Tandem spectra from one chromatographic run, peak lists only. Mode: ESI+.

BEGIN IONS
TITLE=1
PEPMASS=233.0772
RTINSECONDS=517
232.061 11
233.046 31
233.077 100
END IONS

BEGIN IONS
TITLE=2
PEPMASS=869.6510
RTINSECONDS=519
115.082 3
205.109 5
225.215 4
287.092 2
297.214 2
305.151 2
337.069 4
337.115 5
353.147 3
365.108 2
365.139 3
453.336 4
511.243 2
550.965 2
551.279 4
591.509 4
598.438 2
599.355 2
613.407 3
615.437 2
701.557 3
733.798 3
769.960 4
801.838 3
805.314 3
865.490 2
866.680 2
869.662 100
END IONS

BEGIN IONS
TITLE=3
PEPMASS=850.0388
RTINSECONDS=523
227.910 11
242.042 10
255.230 25
256.228 11
283.259 46
311.278 24
311.298 27
312.295 11
329.970 9
337.065 9
337.105 28
339.925 12
365.137 15
415.346 9
465.382 10
521.948 9
543.964 26
595.414 11
638.908 11
675.923 14
739.490 9
778.462 12
803.326 9
807.862 10
807.996 100
808.888 10
809.004 18
850.044 14
END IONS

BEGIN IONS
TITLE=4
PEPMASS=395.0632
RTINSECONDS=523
109.053 20
299.144 21
302.089 21
332.089 8
337.103 100
338.097 16
338.123 9
340.252 4
393.230 16
393.286 13
393.330 23
END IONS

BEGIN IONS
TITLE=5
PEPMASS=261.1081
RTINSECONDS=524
80.932 10
261.107 100
END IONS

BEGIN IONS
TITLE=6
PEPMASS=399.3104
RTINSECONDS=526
221.130 51
233.070 63
305.337 26
330.381 47
337.108 100
339.137 63
339.179 74
354.920 60
377.424 68
397.188 47
397.235 33
END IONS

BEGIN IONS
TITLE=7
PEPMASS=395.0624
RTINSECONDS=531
328.113 3
337.034 12
337.095 100
339.105 23
351.001 10
393.324 11
END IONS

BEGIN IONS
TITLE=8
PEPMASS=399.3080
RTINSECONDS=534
178.962 7
247.261 10
337.113 15
338.124 10
343.217 14
399.312 100
END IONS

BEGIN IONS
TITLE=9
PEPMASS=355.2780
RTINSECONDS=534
183.934 5
311.949 4
352.004 4
353.253 4
355.280 100
END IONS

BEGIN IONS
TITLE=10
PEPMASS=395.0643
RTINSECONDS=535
109.096 18
187.147 8
282.829 10
287.216 13
307.140 8
337.102 100
338.103 34
379.314 16
393.161 6
393.207 13
END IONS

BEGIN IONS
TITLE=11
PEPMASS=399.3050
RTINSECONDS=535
218.183 100
302.819 54
321.167 68
336.898 90
337.110 86
397.241 70
397.339 38
END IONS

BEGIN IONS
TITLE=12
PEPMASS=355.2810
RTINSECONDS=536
176.085 28
216.922 33
267.142 27
269.127 43
285.269 36
295.074 42
297.168 35
325.263 51
338.285 42
353.134 26
353.268 100
END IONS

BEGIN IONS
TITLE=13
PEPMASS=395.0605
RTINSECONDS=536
95.089 18
226.943 11
337.109 100
338.095 26
340.385 8
369.182 8
393.245 20
END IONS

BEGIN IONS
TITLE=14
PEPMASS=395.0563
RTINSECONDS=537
80.952 9
233.068 6
255.217 8
337.008 10
337.107 100
338.052 11
338.103 19
339.084 13
349.162 11
369.200 5
373.173 8
379.333 6
393.191 8
END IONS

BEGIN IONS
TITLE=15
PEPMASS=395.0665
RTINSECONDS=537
127.116 20
261.100 22
325.114 14
326.964 4
336.964 6
337.073 47
337.109 100
338.110 38
338.833 8
350.194 12
354.941 11
356.918 10
363.236 11
373.204 11
375.007 11
393.182 10
393.210 13
END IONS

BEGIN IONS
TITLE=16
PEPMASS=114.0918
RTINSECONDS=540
113.063 13
114.090 100
END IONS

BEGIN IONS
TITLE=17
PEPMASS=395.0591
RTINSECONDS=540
125.135 4
133.100 14
197.007 23
267.989 18
337.104 100
338.094 11
339.043 14
393.187 15
393.232 18
393.297 10
END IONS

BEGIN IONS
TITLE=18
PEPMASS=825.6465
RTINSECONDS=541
118.092 4
231.131 3
244.294 3
263.099 2
283.246 2
313.209 2
338.103 3
350.286 2
371.253 3
407.194 3
407.309 2
509.380 3
522.999 2
535.467 2
542.874 2
569.412 2
573.608 2
583.420 3
597.429 2
601.506 2
635.981 2
661.494 3
809.666 2
809.693 3
821.706 3
822.005 2
823.447 2
825.644 100
END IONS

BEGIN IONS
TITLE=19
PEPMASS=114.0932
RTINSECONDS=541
97.057 25
114.091 100
END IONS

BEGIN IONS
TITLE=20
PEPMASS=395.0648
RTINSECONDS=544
235.246 10
295.197 6
308.043 15
337.046 16
337.070 24
337.108 100
338.108 22
359.323 8
375.034 9
377.332 8
379.306 8
393.039 10
393.204 8
393.286 12
END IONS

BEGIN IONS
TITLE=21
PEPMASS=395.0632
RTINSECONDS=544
80.935 14
195.120 15
225.880 21
226.961 19
309.166 17
322.229 15
335.140 19
337.002 20
337.104 100
337.201 16
338.101 27
339.107 17
358.251 16
374.188 23
392.325 15
393.233 16
393.263 9
END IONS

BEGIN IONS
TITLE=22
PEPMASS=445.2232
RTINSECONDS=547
101.072 43
225.047 24
261.041 24
275.993 24
279.164 32
287.091 31
360.031 17
365.217 31
371.333 29
389.150 24
438.810 20
443.333 100
END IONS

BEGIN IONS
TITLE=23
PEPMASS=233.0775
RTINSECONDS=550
231.119 8
233.077 100
END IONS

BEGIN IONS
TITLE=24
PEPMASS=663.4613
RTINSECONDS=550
171.140 13
264.267 14
325.199 13
327.052 25
327.085 27
339.089 18
351.103 19
363.160 12
365.134 35
383.148 49
384.141 22
439.202 69
440.205 30
441.196 16
495.170 15
495.257 100
496.244 23
497.285 12
551.228 14
551.323 50
552.326 33
607.276 13
607.336 34
607.395 23
608.398 19
644.623 14
661.580 19
663.458 47
END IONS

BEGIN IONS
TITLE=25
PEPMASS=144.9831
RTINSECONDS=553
121.962 100
122.906 4
123.952 13
144.980 56
END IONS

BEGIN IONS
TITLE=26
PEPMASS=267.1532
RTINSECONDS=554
267.099 14
267.159 100
267.197 31
END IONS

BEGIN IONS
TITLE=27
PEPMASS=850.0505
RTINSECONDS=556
160.039 9
173.153 10
174.154 11
175.129 9
221.218 11
243.943 11
260.169 8
271.242 9
299.921 9
301.225 11
309.282 9
310.289 9
337.106 14
341.212 9
365.144 18
397.149 8
431.936 9
449.944 9
469.163 8
563.992 9
675.965 26
676.979 17
807.837 10
807.871 9
807.926 24
808.012 100
809.026 18
847.634 10
END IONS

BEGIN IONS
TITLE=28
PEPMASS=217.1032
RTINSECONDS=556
161.094 100
178.016 26
END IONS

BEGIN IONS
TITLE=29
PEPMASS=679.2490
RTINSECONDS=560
337.103 45
338.106 7
365.135 100
366.137 15
END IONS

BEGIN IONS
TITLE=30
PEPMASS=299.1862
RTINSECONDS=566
174.105 44
189.066 56
231.071 100
233.060 77
253.180 66
281.241 53
END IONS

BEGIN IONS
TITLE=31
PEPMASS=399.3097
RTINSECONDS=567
229.076 9
261.099 8
283.164 10
315.199 4
397.232 9
397.389 8
399.308 100
END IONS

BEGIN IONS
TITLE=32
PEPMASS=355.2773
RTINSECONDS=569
222.048 10
267.111 2
320.304 7
351.871 3
353.191 7
353.270 5
355.282 100
END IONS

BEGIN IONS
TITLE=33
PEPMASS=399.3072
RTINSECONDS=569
189.161 22
233.083 15
337.108 14
339.129 17
340.153 14
371.132 15
374.185 12
397.035 12
397.299 11
399.302 100
END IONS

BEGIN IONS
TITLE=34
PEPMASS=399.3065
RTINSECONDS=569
132.104 4
337.098 10
338.083 17
339.159 13
397.290 23
399.311 100
END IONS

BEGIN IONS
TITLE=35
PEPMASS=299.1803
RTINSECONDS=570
109.099 100
241.895 31
253.177 59
258.035 85
297.143 59
END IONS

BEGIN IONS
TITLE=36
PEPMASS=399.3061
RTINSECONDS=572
199.073 10
243.041 6
271.157 8
292.935 3
337.081 7
338.110 31
339.117 7
397.271 8
397.331 10
397.358 9
399.304 100
END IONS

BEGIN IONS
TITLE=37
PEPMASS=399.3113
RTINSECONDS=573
199.076 54
209.082 51
232.040 69
259.032 82
261.110 72
337.060 53
337.084 86
337.112 83
338.115 39
339.083 64
381.327 69
396.358 100
397.260 43
END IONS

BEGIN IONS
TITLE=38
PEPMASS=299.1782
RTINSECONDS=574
279.190 16
283.145 30
299.181 100
END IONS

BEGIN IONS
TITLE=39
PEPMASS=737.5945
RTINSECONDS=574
194.082 1
227.208 3
234.183 3
277.312 2
278.222 2
284.685 2
309.730 2
337.088 4
338.083 4
355.173 3
365.153 3
425.141 2
429.814 1
432.992 2
453.234 2
481.358 1
559.392 2
639.427 2
663.462 2
681.036 2
731.074 3
734.432 2
734.648 1
735.056 1
735.512 1
735.576 2
735.824 2
737.591 100
END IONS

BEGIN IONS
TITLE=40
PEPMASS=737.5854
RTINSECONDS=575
201.133 5
239.150 3
248.959 1
255.229 2
277.097 2
284.116 4
290.081 3
335.264 4
337.108 3
337.253 2
338.056 2
338.110 4
365.144 5
367.139 3
392.241 4
395.055 3
395.217 2
421.241 6
423.098 2
425.095 6
463.317 2
477.148 1
514.298 3
714.597 2
733.625 3
734.561 2
735.470 3
737.582 100
END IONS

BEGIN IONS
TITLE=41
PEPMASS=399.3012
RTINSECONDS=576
241.113 17
278.113 26
337.095 100
374.186 39
379.319 29
397.190 50
END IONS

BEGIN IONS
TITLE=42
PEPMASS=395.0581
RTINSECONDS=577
167.083 11
227.200 13
233.074 8
271.253 8
320.293 14
333.160 7
337.051 20
337.109 100
338.112 11
362.267 11
367.194 5
368.196 10
372.161 6
377.320 11
377.347 6
379.301 6
390.204 8
393.124 8
393.237 7
393.297 12
END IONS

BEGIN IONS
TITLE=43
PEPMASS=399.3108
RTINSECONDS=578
115.973 30
318.182 41
318.962 23
333.003 31
337.083 33
337.115 100
339.104 28
339.140 26
341.223 23
356.181 33
360.214 22
392.213 19
394.005 18
397.289 26
END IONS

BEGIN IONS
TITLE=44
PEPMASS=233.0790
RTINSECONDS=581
232.985 10
233.076 100
233.113 10
END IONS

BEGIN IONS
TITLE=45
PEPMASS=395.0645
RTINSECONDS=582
181.046 34
201.085 18
226.958 18
259.181 14
308.231 22
313.131 21
323.166 21
337.041 50
337.105 100
338.061 33
338.121 28
356.207 17
393.181 8
393.207 28
393.297 5
END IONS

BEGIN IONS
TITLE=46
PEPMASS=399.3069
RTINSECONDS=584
172.999 11
191.901 8
199.023 7
327.982 10
332.973 7
339.158 7
399.306 100
END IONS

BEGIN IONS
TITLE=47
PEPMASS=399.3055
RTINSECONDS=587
337.081 11
337.112 27
338.103 16
341.295 6
370.146 11
397.289 13
399.300 100
END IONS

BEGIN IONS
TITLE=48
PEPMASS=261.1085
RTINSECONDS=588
259.704 6
261.111 100
END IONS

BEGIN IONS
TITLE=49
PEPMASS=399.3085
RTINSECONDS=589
233.078 9
285.947 8
293.194 11
337.082 13
338.104 21
338.169 4
357.140 8
358.946 11
380.324 10
396.191 11
399.312 100
END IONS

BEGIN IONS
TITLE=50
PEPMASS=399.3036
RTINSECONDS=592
233.063 12
243.036 9
278.112 20
313.162 13
315.182 11
337.108 34
338.143 16
343.216 11
371.179 13
392.182 8
397.254 14
397.306 10
399.307 100
END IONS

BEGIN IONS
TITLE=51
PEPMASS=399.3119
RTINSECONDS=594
80.952 10
107.964 12
184.897 12
246.989 9
258.813 8
267.867 10
310.139 8
337.108 25
338.072 13
341.228 4
343.180 11
397.237 11
397.302 6
399.308 100
END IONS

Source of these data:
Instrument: maXis
Method: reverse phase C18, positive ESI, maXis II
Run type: blank
Dataset: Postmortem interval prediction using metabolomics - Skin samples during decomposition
